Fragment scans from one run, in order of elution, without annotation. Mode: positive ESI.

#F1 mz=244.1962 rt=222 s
dominant at m/z 159.0723	184.0781.
intermediate at m/z 242.1584	172.0791	160.0790	173.0851	146.0649.
minor at m/z 185.0899	131.0790	189.0886	145.0575	154.0756	175.0716	212.0812.

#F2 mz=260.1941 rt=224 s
dominant at m/z 175.0674	159.0737	188.0750	146.0650	186.0938.
intermediate at m/z 172.0807	147.0709	162.0600	176.0709	158.0659	160.0781	130.0710	174.0562	189.0836.

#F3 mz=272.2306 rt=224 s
dominant at m/z 159.0710	184.0806	270.1906	185.0889	172.0783.
intermediate at m/z 160.0793	186.0953	175.0670	198.0963	183.0791.
minor at m/z 173.0842	168.0839	174.0830	199.1049.

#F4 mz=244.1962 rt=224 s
dominant at m/z 159.0721	172.0800	184.0797.
intermediate at m/z 242.1571	147.0780	185.0830	168.0842.
minor at m/z 186.0894	160.0791	146.0651	144.0461	145.0500	173.0871	175.0732.

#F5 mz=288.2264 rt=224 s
dominant at m/z 270.1920	159.0710.
intermediate at m/z 286.1873	172.0784	184.0801	198.0974	186.0899	158.0651	271.1944	175.0683.
minor at m/z 160.0758	130.0667	162.0611	201.1066.

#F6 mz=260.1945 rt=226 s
dominant at m/z 175.0677	159.0724	172.0821.
intermediate at m/z 186.0938	188.0777	146.0635	147.0727	162.0585	176.0727	158.0673.
minor at m/z 160.0713	258.1806	173.0829	174.0619.

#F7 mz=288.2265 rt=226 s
dominant at m/z 270.1912	159.0723	286.1879	175.0680.
intermediate at m/z 271.1896	160.0775	184.0808	172.0819	186.0860	158.0612	162.0604.
minor at m/z 189.0789	173.0861	198.0963.

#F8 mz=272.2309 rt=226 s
dominant at m/z 270.1904	159.0730	172.0808	184.0803.
intermediate at m/z 185.0881	173.0876	186.0928.
minor at m/z 160.0729	187.0977	169.0854	147.0738	168.0861	175.0644	158.0613.

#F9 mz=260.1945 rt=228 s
dominant at m/z 175.0684	159.0729	146.0644.
intermediate at m/z 172.0803	188.0771	162.0590	176.0708	186.0931	147.0736	184.0813	158.0642	258.1606	198.0985.
minor at m/z 160.0749.

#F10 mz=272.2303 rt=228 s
dominant at m/z 184.0822	270.1900	159.0732	172.0798	185.0871.
intermediate at m/z 186.0933	173.0831	168.0796	198.0963.
minor at m/z 160.0776	199.0961	169.0854	175.0696	130.0691.

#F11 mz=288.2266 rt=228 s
dominant at m/z 286.1855	175.0660	159.0734	188.0763	198.0979.
intermediate at m/z 214.1287	173.0872	270.1865	176.0685	199.0961	172.0740	162.0602	217.1050	147.0711.

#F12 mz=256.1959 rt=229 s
dominant at m/z 198.0970	184.0790	186.0598	159.0714	183.0722.
intermediate at m/z 172.0804	158.0671	175.0654	185.0885	199.0992	156.0868	212.1110	188.0736	168.0891.

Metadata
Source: Pseudomonas aeruginosa
MS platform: microTOF LC
This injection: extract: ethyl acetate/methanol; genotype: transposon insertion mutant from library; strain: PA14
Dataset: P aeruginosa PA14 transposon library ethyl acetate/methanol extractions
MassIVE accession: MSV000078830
